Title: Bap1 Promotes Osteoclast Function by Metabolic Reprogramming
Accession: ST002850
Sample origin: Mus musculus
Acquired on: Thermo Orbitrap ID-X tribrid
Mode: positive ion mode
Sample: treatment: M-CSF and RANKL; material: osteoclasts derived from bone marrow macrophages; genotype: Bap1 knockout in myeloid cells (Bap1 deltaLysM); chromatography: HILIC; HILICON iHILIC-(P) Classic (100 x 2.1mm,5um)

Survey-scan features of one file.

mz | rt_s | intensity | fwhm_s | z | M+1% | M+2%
125.107 | 12 | 3.0e5 | 8 | 1 | 5 | -
122.096 | 14 | 3.6e5 | 11 | - | - | -
74.096 | 14 | 2.0e5 | 29 | - | - | -
92.037 | 20 | 8.4e5 | 11 | - | - | -
122.097 | 22 | 3.5e5 | 11 | - | - | -
144.982 | 25 | 4.8e5 | 21 | - | - | -
124.087 | 25 | 2.5e5 | 19 | - | - | -
92.037 | 35 | 8.9e5 | 30 | 1 | 4 | -
91.029 | 35 | 1.7e5 | 54 | - | - | -
604.385 | 39 | 4.5e5 | 8 | 1 | 36 | 7
122.096 | 39 | 3.5e5 | 20 | 1 | 8 | -
124.087 | 42 | 2.4e5 | 13 | - | - | -
171.113 | 42 | 1.6e5 | 36 | - | - | -
792.575 | 50 | 7.1e5 | 8 | 1 | 40 | 11
492.324 | 50 | 6.9e5 | 8 | 1 | 32 | -
884.543 | 50 | 6.6e5 | 8 | 1 | 55 | -
886.558 | 50 | 5.5e5 | 8 | 1 | 60 | 29
795.565 | 50 | 4.4e5 | 8 | 1 | 52 | -
766.559 | 50 | 4.0e5 | 8 | 1 | 57 | -
813.575 | 50 | 2.8e5 | 8 | 1 | 37 | 67
860.543 | 50 | 2.6e5 | 8 | 1 | 48 | -
475.297 | 50 | 2.3e5 | 5 | - | - | -
770.552 | 50 | 2.1e5 | 7 | 1 | 29 | -
764.543 | 50 | 2.1e5 | 8 | 1 | 42 | -
862.558 | 50 | 2.1e5 | 8 | 1 | 60 | -
811.560 | 50 | 1.8e5 | 10 | - | - | -
838.559 | 51 | 2.1e6 | 10 | 1 | 51 | 27
92.037 | 51 | 7.0e5 | 13 | - | - | -
330.246 | 51 | 6.9e5 | 8 | 1 | 20 | -
790.559 | 51 | 4.0e5 | 10 | 1 | 46 | -
356.262 | 51 | 3.6e5 | 8 | 1 | 23 | -
339.289 | 51 | 2.6e5 | 12 | 1 | 27 | -
358.278 | 51 | 2.3e5 | 8 | 1 | 21 | -
836.543 | 53 | 9.7e5 | 10 | 1 | 52 | -
904.590 | 53 | 9.6e5 | 10 | 1 | 52 | 17
812.544 | 53 | 9.4e5 | 10 | 1 | 55 | -
902.575 | 53 | 8.4e5 | 8 | 1 | 61 | -
788.544 | 53 | 4.9e5 | 10 | 1 | 41 | -
876.559 | 53 | 3.4e5 | 8 | 1 | 45 | 23
511.303 | 53 | 3.4e5 | 7 | 1 | 31 | -
810.528 | 53 | 3.4e5 | 10 | 1 | 44 | -
762.528 | 53 | 2.4e5 | 10 | 1 | 48 | -
363.220 | 53 | 2.2e5 | 7 | 1 | 18 | -
367.132 | 55 | 4.1e6 | 7 | 1 | 18 | 4
359.164 | 55 | 9.8e5 | 8 | 1 | 25 | -
331.205 | 55 | 7.8e5 | 8 | 1 | 16 | -
453.369 | 55 | 6.0e5 | 8 | 1 | 27 | -
392.186 | 55 | 1.8e5 | 7 | - | - | -
309.127 | 56 | 9.6e5 | 8 | - | - | -
341.154 | 56 | 3.0e5 | 8 | 1 | 23 | -
323.109 | 58 | 1.7e6 | 7 | - | - | -
526.314 | 58 | 9.3e5 | 7 | - | - | -
601.335 | 58 | 5.8e5 | 7 | - | - | -
244.191 | 60 | 1.3e6 | 7 | - | - | -
198.185 | 60 | 3.1e5 | 7 | - | - | -
180.175 | 60 | 2.0e5 | 7 | - | - | -
531.408 | 61 | 1.2e8 | 5 | 1 | 33 | 5
680.481 | 61 | 1.2e7 | 5 | 1 | 48 | -
750.543 | 61 | 5.8e6 | 7 | 1 | 44 | 14
724.528 | 61 | 5.0e6 | 7 | 1 | 46 | 12
663.454 | 61 | 4.0e6 | 7 | 1 | 49 | -
564.429 | 61 | 4.0e6 | 7 | 1 | 29 | -
766.538 | 61 | 2.4e6 | 7 | 1 | 51 | -
768.554 | 61 | 2.2e6 | 8 | 1 | 60 | -
748.528 | 61 | 2.0e6 | 7 | 1 | 49 | -
740.523 | 61 | 1.5e6 | 7 | 1 | 44 | 20
776.559 | 61 | 1.4e6 | 7 | 1 | 67 | -
792.554 | 61 | 1.4e6 | 7 | 1 | 62 | -
722.512 | 61 | 1.2e6 | 7 | 1 | 34 | -
764.523 | 61 | 1.2e6 | 7 | 1 | 52 | -
670.468 | 61 | 1.1e6 | 5 | - | - | -
774.543 | 61 | 1.1e6 | 7 | 1 | 39 | -
173.479 | 61 | 1.1e6 | 7 | - | - | -
647.459 | 61 | 1.0e6 | 7 | 1 | 43 | -
790.538 | 61 | 9.4e5 | 7 | 1 | 56 | -
233.915 | 61 | 8.9e5 | 7 | - | - | -
794.569 | 61 | 7.5e5 | 15 | - | - | -
716.401 | 61 | 6.4e5 | 5 | - | - | -
738.507 | 61 | 6.0e5 | 7 | - | - | -
391.285 | 61 | 4.4e5 | 5 | - | - | -
419.229 | 61 | 3.0e5 | 10 | - | - | -
738.544 | 61 | 3.0e5 | 7 | - | - | -
716.523 | 61 | 2.6e5 | 7 | - | - | -
315.253 | 63 | 2.4e6 | 7 | 1 | 19 | -
371.316 | 63 | 2.3e6 | 7 | 1 | 29 | -
604.385 | 63 | 1.4e6 | 7 | 1 | 36 | -
512.504 | 63 | 1.1e6 | 7 | - | - | -
173.477 | 63 | 6.7e5 | 8 | - | - | -
235.913 | 63 | 6.0e5 | 7 | - | - | -
144.982 | 63 | 5.6e5 | 7 | - | - | -
119.085 | 63 | 5.5e5 | 8 | - | - | -
388.342 | 63 | 5.3e5 | 7 | - | - | -
408.293 | 63 | 4.6e5 | 8 | - | - | -
318.191 | 63 | 4.6e5 | 8 | - | - | -
556.530 | 63 | 4.1e5 | 5 | - | - | -
209.154 | 63 | 3.8e5 | 8 | - | - | -
302.208 | 63 | 3.4e5 | 7 | - | - | -
146.980 | 63 | 3.3e5 | 7 | - | - | -
547.403 | 63 | 3.2e5 | 7 | - | - | -
548.301 | 63 | 3.1e5 | 5 | - | - | -
420.332 | 63 | 2.9e5 | 5 | - | - | -
332.280 | 63 | 2.8e5 | 7 | - | - | -
338.342 | 63 | 2.3e5 | 8 | - | - | -
91.054 | 63 | 2.1e5 | 10 | - | - | -
173.132 | 63 | 1.8e5 | 8 | - | - | -
415.212 | 65 | 2.6e7 | 7 | 1 | 27 | -
432.238 | 65 | 2.3e7 | 8 | 1 | 27 | 3
393.286 | 65 | 5.9e6 | 7 | - | - | -
376.260 | 65 | 1.8e6 | 7 | - | - | -
460.269 | 65 | 1.8e6 | 7 | 1 | 28 | -
473.265 | 65 | 1.5e6 | 13 | 1 | 26 | -
281.138 | 65 | 8.4e5 | 5 | - | - | -
397.201 | 65 | 3.2e5 | 5 | - | - | -
295.118 | 65 | 2.5e5 | 5 | - | - | -
822.601 | 65 | 2.3e5 | 12 | 1 | 58 | -
790.575 | 65 | 2.2e5 | 7 | 1 | 70 | -
780.590 | 65 | 2.1e5 | 12 | 1 | 47 | -
820.585 | 65 | 1.9e5 | 13 | - | - | -
808.585 | 66 | 1.0e7 | 10 | 1 | 51 | -
810.600 | 66 | 4.9e6 | 10 | 1 | 48 | 13
806.569 | 66 | 3.9e6 | 10 | 1 | 58 | -
794.606 | 66 | 2.7e6 | 10 | 1 | 53 | 12
834.600 | 66 | 2.1e6 | 8 | 1 | 54 | -
530.288 | 66 | 1.7e6 | 8 | 1 | 27 | -
832.585 | 66 | 1.6e6 | 8 | 1 | 55 | -
387.180 | 66 | 1.5e6 | 8 | - | - | -
766.575 | 66 | 1.3e6 | 10 | 1 | 57 | -
768.590 | 66 | 1.3e6 | 10 | 1 | 59 | 19
836.615 | 66 | 1.2e6 | 8 | 1 | 62 | -
792.590 | 66 | 1.0e6 | 13 | 1 | 43 | -
404.207 | 66 | 1.0e6 | 8 | 1 | 27 | -
272.258 | 66 | 7.4e5 | 8 | 1 | 21 | -
820.621 | 66 | 5.5e5 | 8 | 1 | 50 | -
830.569 | 66 | 5.3e5 | 8 | 1 | 68 | -
818.606 | 66 | 4.4e5 | 8 | 1 | 53 | -
854.569 | 66 | 3.8e5 | 8 | 1 | 48 | -
804.554 | 66 | 3.8e5 | 8 | 1 | 59 | -
856.584 | 66 | 3.8e5 | 8 | 1 | 55 | -
247.154 | 66 | 3.6e5 | 7 | - | - | -
113.060 | 66 | 3.4e5 | 10 | - | - | -
740.559 | 66 | 2.6e5 | 15 | - | - | -
754.573 | 66 | 1.6e5 | 17 | - | - | -
782.569 | 68 | 1.5e7 | 10 | 1 | 47 | -
732.554 | 68 | 1.4e7 | 10 | 1 | 46 | 13
760.585 | 68 | 1.2e7 | 10 | 1 | 43 | 12
758.570 | 68 | 9.0e6 | 10 | 1 | 47 | -
786.600 | 68 | 5.6e6 | 10 | 1 | 52 | 11
706.538 | 68 | 4.3e6 | 10 | 1 | 47 | 9
780.554 | 68 | 3.6e6 | 10 | 1 | 47 | -
730.538 | 68 | 2.9e6 | 8 | 1 | 45 | -
704.523 | 68 | 2.7e6 | 10 | 1 | 33 | -
746.570 | 68 | 1.9e6 | 8 | 1 | 41 | 10
240.181 | 68 | 1.6e6 | 8 | 1 | 16 | -
756.554 | 68 | 1.6e6 | 10 | 1 | 52 | -
754.538 | 68 | 1.1e6 | 12 | 1 | 43 | -
718.538 | 68 | 1.1e6 | 10 | 1 | 47 | -
228.196 | 68 | 1.0e6 | 12 | 1 | 13 | -
746.606 | 68 | 7.7e5 | 10 | 1 | 44 | 12
772.585 | 68 | 7.5e5 | 10 | 1 | 53 | 28
720.554 | 68 | 7.2e5 | 10 | 1 | 50 | -
744.554 | 68 | 6.9e5 | 18 | 1 | 60 | -
284.207 | 68 | 6.4e5 | 8 | - | - | -
796.584 | 68 | 6.3e5 | 10 | 1 | 49 | 29
778.538 | 68 | 6.0e5 | 13 | 1 | 35 | -
718.575 | 68 | 5.1e5 | 10 | 1 | 46 | -
255.207 | 68 | 4.9e5 | 8 | - | - | -
744.591 | 68 | 4.7e5 | 12 | 1 | 51 | -
223.154 | 68 | 4.1e5 | 8 | - | - | -
728.523 | 68 | 3.7e5 | 10 | 1 | 41 | -
770.567 | 68 | 3.5e5 | 15 | 1 | 43 | -
337.125 | 68 | 2.9e5 | 8 | - | - | -
86.952 | 68 | 2.8e5 | 7 | - | - | -
81.395 | 68 | 2.8e5 | 7 | - | - | -
81.395 | 68 | 2.7e5 | 8 | - | - | -
86.953 | 68 | 2.7e5 | 7 | - | - | -
716.559 | 68 | 2.4e5 | 8 | - | - | -
84.509 | 68 | 2.3e5 | 7 | - | - | -
772.621 | 68 | 2.2e5 | 7 | - | - | -
764.559 | 68 | 2.2e5 | 10 | 1 | 67 | -
84.510 | 68 | 2.2e5 | 7 | - | - | -
702.507 | 68 | 1.8e5 | 8 | - | - | -
862.632 | 68 | 1.8e5 | 10 | - | - | -
742.575 | 68 | 1.8e5 | 8 | - | - | -
678.507 | 70 | 8.1e5 | 8 | 1 | 39 | -
558.437 | 70 | 5.8e5 | 8 | 1 | 38 | -
692.523 | 70 | 4.3e5 | 12 | 1 | 50 | -
251.185 | 70 | 1.8e5 | 5 | - | - | -
676.455 | 70 | 1.8e5 | 7 | - | - | -
536.212 | 70 | 1.7e5 | 10 | - | - | -
528.309 | 71 | 1.9e6 | 8 | 1 | 31 | -
526.293 | 71 | 1.1e6 | 8 | 1 | 28 | -
530.324 | 71 | 5.2e5 | 7 | - | - | -
171.149 | 71 | 4.2e5 | 12 | - | - | -
564.359 | 71 | 3.2e5 | 7 | - | - | -
650.440 | 71 | 2.5e5 | 8 | 1 | 41 | -
608.386 | 71 | 2.3e5 | 7 | - | - | -
314.342 | 71 | 2.2e5 | 7 | - | - | -
466.329 | 71 | 2.0e5 | 13 | - | - | -
267.180 | 71 | 1.7e5 | 8 | - | - | -
622.408 | 71 | 1.6e5 | 10 | - | - | -
502.293 | 73 | 7.4e6 | 7 | 1 | 26 | 3
703.575 | 73 | 2.1e6 | 8 | 1 | 48 | 10
701.560 | 73 | 1.4e6 | 8 | 1 | 39 | -
482.324 | 73 | 1.2e6 | 8 | 1 | 23 | -
480.309 | 73 | 1.2e6 | 8 | 1 | 28 | -
117.091 | 73 | 9.3e5 | 7 | - | - | -
438.298 | 73 | 8.5e5 | 8 | 1 | 22 | -
572.335 | 73 | 7.0e5 | 8 | 1 | 38 | -
194.147 | 73 | 6.2e5 | 7 | - | - | -
500.277 | 73 | 5.5e5 | 8 | - | - | -
210.170 | 73 | 4.4e5 | 5 | - | - | -
432.280 | 73 | 4.3e5 | 5 | - | - | -
476.307 | 73 | 3.7e5 | 7 | - | - | -
504.309 | 73 | 3.4e5 | 8 | - | - | -
209.138 | 73 | 3.0e5 | 7 | - | - | -
464.314 | 73 | 3.0e5 | 8 | - | - | -
460.382 | 73 | 2.9e5 | 8 | - | - | -
478.293 | 73 | 2.7e5 | 7 | - | - | -
175.133 | 73 | 2.3e5 | 5 | - | - | -
146.118 | 73 | 2.1e5 | 7 | - | - | -
288.290 | 73 | 2.0e5 | 7 | - | - | -
316.223 | 73 | 1.9e5 | 7 | - | - | -
120.081 | 73 | 1.7e5 | 7 | - | - | -
290.269 | 75 | 1.3e6 | 7 | 1 | 17 | -
454.293 | 75 | 1.1e6 | 8 | 1 | 20 | -
334.295 | 75 | 9.2e5 | 8 | 1 | 19 | -
239.148 | 75 | 6.8e5 | 7 | - | - | -
675.544 | 75 | 5.3e5 | 8 | 1 | 61 | -
689.560 | 75 | 3.8e5 | 8 | - | - | -
344.228 | 75 | 3.4e5 | 7 | - | - | -
388.254 | 75 | 3.1e5 | 7 | - | - | -
524.335 | 75 | 1.9e5 | 8 | - | - | -
164.074 | 75 | 1.8e5 | 8 | - | - | -
416.356 | 75 | 1.7e5 | 7 | - | - | -
124.087 | 75 | 1.7e5 | 10 | - | - | -
263.082 | 75 | 1.7e5 | 10 | - | - | -
217.155 | 75 | 1.6e5 | 8 | - | - | -
426.358 | 76 | 1.6e6 | 7 | 1 | 27 | -
283.175 | 76 | 1.1e6 | 7 | - | - | -
257.222 | 76 | 9.5e5 | 7 | - | - | -
570.356 | 76 | 8.9e5 | 7 | 1 | 33 | -
300.202 | 76 | 7.7e5 | 7 | - | - | -
156.138 | 76 | 4.7e5 | 8 | - | - | -
428.374 | 76 | 4.5e5 | 7 | 1 | 39 | -
552.402 | 76 | 3.1e5 | 7 | - | - | -
203.139 | 76 | 2.9e5 | 7 | - | - | -
378.322 | 76 | 2.6e5 | 7 | - | - | -
452.277 | 76 | 2.2e5 | 7 | - | - | -
566.455 | 76 | 1.8e5 | 7 | - | - | -
283.075 | 76 | 1.7e5 | 7 | - | - | -
524.371 | 78 | 1.9e7 | 7 | 1 | 28 | 5
239.149 | 78 | 9.0e6 | 5 | 1 | 9 | -
522.356 | 78 | 7.5e6 | 8 | 1 | 30 | -
400.342 | 78 | 3.0e6 | 7 | 1 | 24 | -
544.340 | 78 | 2.7e6 | 7 | 1 | 26 | -
256.175 | 78 | 1.9e6 | 7 | - | - | -
510.356 | 78 | 1.5e6 | 8 | 1 | 26 | -
568.340 | 78 | 8.0e5 | 8 | 1 | 34 | -
480.345 | 78 | 6.2e5 | 8 | - | - | -
294.229 | 78 | 4.8e5 | 8 | - | - | -
546.355 | 78 | 4.5e5 | 7 | - | - | -
398.327 | 78 | 4.3e5 | 8 | - | - | -
538.387 | 78 | 4.1e5 | 7 | - | - | -
146.027 | 78 | 3.7e5 | 7 | - | - | -
305.245 | 78 | 2.4e5 | 7 | - | - | -
542.325 | 78 | 2.2e5 | 7 | - | - | -
496.340 | 80 | 2.4e7 | 8 | 1 | 27 | 4
520.340 | 80 | 8.2e5 | 7 | 1 | 31 | -
372.311 | 80 | 7.1e5 | 7 | - | - | -
508.376 | 80 | 6.6e5 | 8 | 1 | 27 | -
271.075 | 80 | 3.2e5 | 7 | - | - | -
508.340 | 80 | 3.0e5 | 8 | - | - | -
330.337 | 80 | 2.8e5 | 8 | - | - | -
510.392 | 80 | 2.1e5 | 7 | - | - | -
121.040 | 80 | 2.0e5 | 8 | - | - | -
177.112 | 80 | 1.8e5 | 7 | - | - | -
195.123 | 82 | 1.3e7 | 7 | - | - | -
494.324 | 82 | 1.7e6 | 7 | 1 | 34 | -
482.361 | 82 | 8.2e5 | 7 | 1 | 25 | -
212.149 | 82 | 3.9e5 | 7 | - | - | -
133.086 | 82 | 3.2e5 | 10 | - | - | -
114.091 | 82 | 2.7e5 | 7 | - | - | -
187.144 | 82 | 1.9e5 | 8 | - | - | -
362.326 | 83 | 3.7e7 | 7 | 1 | 20 | 2
406.353 | 83 | 7.4e6 | 8 | 1 | 20 | 4
468.308 | 83 | 1.5e6 | 7 | 1 | 23 | -
450.379 | 83 | 1.3e6 | 8 | 1 | 31 | -
302.305 | 83 | 7.3e5 | 9 | - | - | -
494.405 | 83 | 3.1e5 | 7 | - | - | -
388.323 | 83 | 2.7e5 | 7 | - | - | -
397.244 | 83 | 1.6e5 | 9 | - | - | -
176.093 | 83 | 1.6e5 | 15 | - | - | -
318.300 | 85 | 1.5e8 | 7 | 1 | 19 | 2
319.299 | 85 | 9.3e5 | 7 | - | - | -
344.297 | 85 | 3.5e5 | 9 | - | - | -
288.290 | 85 | 3.2e5 | 9 | - | - | -
79.575 | 85 | 3.1e5 | 7 | - | - | -
138.091 | 85 | 3.0e5 | 10 | - | - | -
79.575 | 85 | 2.7e5 | 9 | - | - | -
256.263 | 85 | 2.1e5 | 10 | - | - | -
146.980 | 85 | 1.7e5 | 85 | - | - | -
576.466 | 85 | 1.6e5 | 24 | - | - | -
274.274 | 87 | 1.3e8 | 5 | 1 | 17 | 1
151.097 | 87 | 3.0e6 | 7 | - | - | -
134.027 | 87 | 6.9e5 | 5 | - | - | -
89.060 | 87 | 3.3e5 | 14 | - | - | -
117.066 | 87 | 1.7e5 | 5 | - | - | -
220.118 | 88 | 3.5e6 | 5 | - | - | -
274.267 | 88 | 1.2e6 | 7 | - | - | -
274.283 | 88 | 1.0e6 | 7 | - | - | -
335.106 | 88 | 6.8e5 | 5 | - | - | -
173.478 | 88 | 6.5e5 | 10 | - | - | -
275.270 | 88 | 4.4e5 | 7 | - | - | -
124.087 | 88 | 4.4e5 | 7 | - | - | -
300.290 | 88 | 3.7e5 | 5 | - | - | -
68.569 | 88 | 2.8e5 | 7 | - | - | -
200.092 | 88 | 2.5e5 | 5 | - | - | -
68.568 | 88 | 2.4e5 | 7 | - | - | -
353.117 | 90 | 2.0e6 | 7 | 1 | 11 | -
212.095 | 92 | 5.8e5 | 22 | - | - | -
275.274 | 92 | 2.2e5 | 12 | - | - | -
123.055 | 94 | 1.3e6 | 5 | 1 | 11 | -
124.087 | 94 | 5.3e5 | 7 | - | - | -
246.243 | 94 | 3.5e5 | 12 | 1 | 18 | -
150.055 | 94 | 3.5e5 | 7 | 1 | 10 | -
605.388 | 94 | 2.2e5 | 9 | 1 | 21 | -
171.113 | 94 | 1.7e5 | 63 | - | - | -
123.055 | 97 | 2.4e6 | 11 | 1 | 6 | -
298.097 | 97 | 2.1e6 | 16 | 1 | 11 | 5
168.066 | 97 | 6.3e5 | 11 | 1 | 9 | -
124.087 | 97 | 3.0e5 | 7 | - | - | -
130.086 | 101 | 3.3e5 | 14 | 1 | 6 | -
161.092 | 101 | 1.9e5 | 12 | - | - | -
98.071 | 106 | 2.1e5 | 14 | - | - | -
218.211 | 108 | 2.1e5 | 12 | - | - | -
144.982 | 110 | 2.7e5 | 33 | - | - | -
353.117 | 111 | 1.6e6 | 27 | 1 | 18 | 4
212.095 | 111 | 5.9e5 | 19 | - | - | -
198.087 | 111 | 3.0e5 | 16 | 1 | 7 | -
154.017 | 111 | 1.8e5 | 5 | - | - | -
83.060 | 113 | 3.3e5 | 12 | - | - | -
186.087 | 113 | 1.7e5 | 12 | 1 | 9 | -
171.043 | 115 | 5.1e5 | 12 | 1 | 3 | 4
74.096 | 115 | 3.4e5 | 39 | - | - | -
154.017 | 115 | 2.6e5 | 12 | - | - | -
303.071 | 120 | 7.6e5 | 18 | 1 | 12 | 2
127.039 | 120 | 3.1e5 | 18 | 1 | 5 | -
141.066 | 120 | 1.7e5 | 18 | 1 | 6 | -
92.037 | 125 | 8.5e5 | 13 | - | - | -
212.095 | 125 | 6.7e5 | 39 | - | - | -
74.096 | 125 | 3.6e5 | 16 | - | - | -
118.123 | 131 | 1.1e6 | 9 | 1 | 5 | -
122.096 | 135 | 3.5e5 | 13 | - | - | -
144.982 | 135 | 2.3e5 | 13 | - | - | -
242.284 | 136 | 4.0e5 | 5 | 1 | 24 | -
118.123 | 140 | 4.8e5 | 7 | - | - | -
144.982 | 142 | 2.4e5 | 14 | - | - | -
136.062 | 147 | 4.8e6 | 7 | 1 | 8 | -
92.037 | 147 | 8.5e5 | 18 | - | - | -
268.104 | 149 | 3.6e7 | 14 | 1 | 12 | 1
604.385 | 149 | 9.7e5 | 7 | 1 | 35 | 7
269.101 | 149 | 5.6e5 | 14 | 1 | 9 | 4
98.071 | 149 | 4.4e5 | 29 | - | - | -
124.087 | 149 | 2.8e5 | 16 | - | - | -
479.192 | 149 | 2.5e5 | 12 | 1 | 25 | -
136.062 | 151 | 9.0e6 | 11 | 1 | 4 | -
232.154 | 151 | 5.3e5 | 16 | 1 | 13 | -
268.113 | 151 | 2.2e5 | 12 | 1 | 10 | 101
114.066 | 152 | 2.0e6 | 5 | 1 | 6 | -
210.134 | 152 | 4.0e5 | 14 | 1 | 8 | -
150.112 | 154 | 1.6e5 | 16 | - | - | -
214.253 | 156 | 3.6e5 | 9 | 1 | 14 | -
114.066 | 158 | 5.1e6 | 9 | 1 | 2 | -
124.087 | 160 | 2.4e5 | 11 | - | - | -
144.982 | 160 | 2.2e5 | 18 | - | - | -
137.046 | 163 | 1.9e5 | 6 | 1 | 9 | -
212.095 | 165 | 5.9e5 | 29 | - | - | -
92.037 | 169 | 8.7e5 | 24 | 1 | 5 | -
74.096 | 169 | 3.5e5 | 20 | - | - | -
122.097 | 171 | 3.3e5 | 15 | - | - | -
171.149 | 176 | 1.0e6 | 9 | 1 | 7 | -
122.096 | 176 | 3.9e5 | 33 | - | - | -
229.155 | 182 | 2.7e5 | 6 | - | - | -
218.139 | 185 | 2.5e5 | 16 | 1 | 11 | -
299.208 | 185 | 2.4e5 | 16 | 1 | 13 | -
212.095 | 187 | 5.6e5 | 13 | - | - | -
229.155 | 187 | 4.0e5 | 11 | 1 | 10 | -
241.155 | 187 | 2.4e5 | 33 | - | - | -
120.081 | 191 | 1.2e6 | 7 | - | - | -
120.081 | 194 | 2.5e6 | 13 | 1 | 9 | -
92.037 | 194 | 7.7e5 | 9 | - | - | -
318.300 | 194 | 2.3e5 | 11 | 1 | 16 | -
166.086 | 198 | 3.1e6 | 13 | 1 | 9 | -
120.081 | 198 | 2.9e6 | 9 | 1 | 7 | -
103.054 | 198 | 4.2e5 | 15 | 1 | 8 | -
118.065 | 198 | 3.7e5 | 16 | 1 | 6 | -
212.095 | 200 | 5.5e5 | 7 | - | - | -
112.051 | 202 | 7.2e5 | 18 | 1 | 3 | -
274.274 | 202 | 2.8e5 | 7 | - | - | -
92.037 | 204 | 8.5e5 | 11 | - | - | -
